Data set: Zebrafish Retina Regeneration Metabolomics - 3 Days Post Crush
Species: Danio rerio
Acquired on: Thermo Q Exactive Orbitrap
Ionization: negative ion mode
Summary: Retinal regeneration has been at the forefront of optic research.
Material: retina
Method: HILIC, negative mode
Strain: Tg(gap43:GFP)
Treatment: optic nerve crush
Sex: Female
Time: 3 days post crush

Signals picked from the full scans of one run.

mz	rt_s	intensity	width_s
157.947	204	3.1e4	18
124.006	205	4.1e4	41
143.964	205	3.4e4	52
367.892	205	3.2e4	12
110.035	205	3.0e4	5
179.997	206	5.2e4	18
221.182	206	4.0e4	14
173.045	206	3.8e4	28
179.902	206	3.0e4	8
208.825	208	5.6e4	94
239.913	208	4.3e4	59
149.060	208	3.5e4	8
236.977	208	2.7e4	8
147.029	209	1.0e5	58
196.895	209	7.6e4	91
176.843	209	3.9e4	15
180.842	210	8.6e4	20
186.158	210	4.1e4	46
134.917	210	4.1e4	38
157.872	210	4.1e4	14
339.924	210	2.7e4	7
135.056	211	3.3e4	8
194.111	212	3.9e4	17
100.003	212	3.7e4	20
247.171	212	3.5e4	14
116.933	213	4.8e4	22
465.010	213	4.2e4	23
201.113	213	4.0e4	25
228.205	213	4.0e4	20
264.951	213	4.0e4	49
236.871	213	3.1e4	12
212.887	213	2.5e4	10
191.857	215	5.0e4	73
178.815	215	4.2e4	49
146.035	215	3.0e4	10
157.872	217	4.9e4	8
132.945	217	3.9e4	15
250.084	219	4.7e4	15
167.892	219	3.1e4	17
205.160	219	2.9e4	13
158.943	220	3.4e4	5
212.021	220	2.7e4	9
498.971	220	2.6e4	9
336.797	222	8.5e4	84
162.893	222	3.0e4	7
172.106	222	2.9e4	19
277.185	222	2.5e4	8
169.833	223	2.5e5	27
238.913	223	2.3e5	101
334.798	223	1.2e5	95
158.910	223	5.8e4	47
116.079	223	5.3e4	143
110.035	223	3.3e4	7
110.999	223	3.3e4	17
295.192	223	2.5e4	6
136.966	224	4.0e4	68
125.024	224	3.1e4	10
141.020	224	3.1e4	19
233.940	224	2.7e4	9
112.003	225	4.1e4	13
201.113	225	3.5e4	4
340.797	226	2.1e5	99
171.832	226	1.2e5	42
155.873	226	1.1e5	71
169.835	226	7.6e4	43
292.802	226	5.9e4	79
398.900	226	3.7e4	16
239.906	226	2.9e4	19
179.902	226	2.9e4	8
180.956	227	9.2e4	83
171.830	227	8.8e4	39
153.052	227	5.6e4	59
174.828	227	4.0e4	19
180.041	227	3.6e4	18
116.071	228	3.0e4	20
157.872	229	4.5e4	45
350.761	229	4.2e4	58
341.797	229	3.8e4	55
197.048	229	3.5e4	8
325.185	229	3.1e4	9
146.045	230	4.2e4	69
297.244	230	3.5e4	16
235.954	230	3.0e4	8
234.872	231	4.9e4	58
323.962	231	3.8e4	27
205.160	231	2.8e4	9
290.805	233	6.5e4	89
320.063	233	5.6e4	89
142.040	233	3.6e4	4
152.883	234	2.4e5	73
316.891	234	2.1e5	74
339.797	234	9.3e4	81
136.861	234	8.6e4	68
237.917	234	7.0e4	103
218.035	234	6.2e4	62
174.828	234	3.8e4	12
183.102	234	3.3e4	12
154.880	235	8.5e4	60
132.945	235	4.3e4	30
174.963	235	3.7e4	10
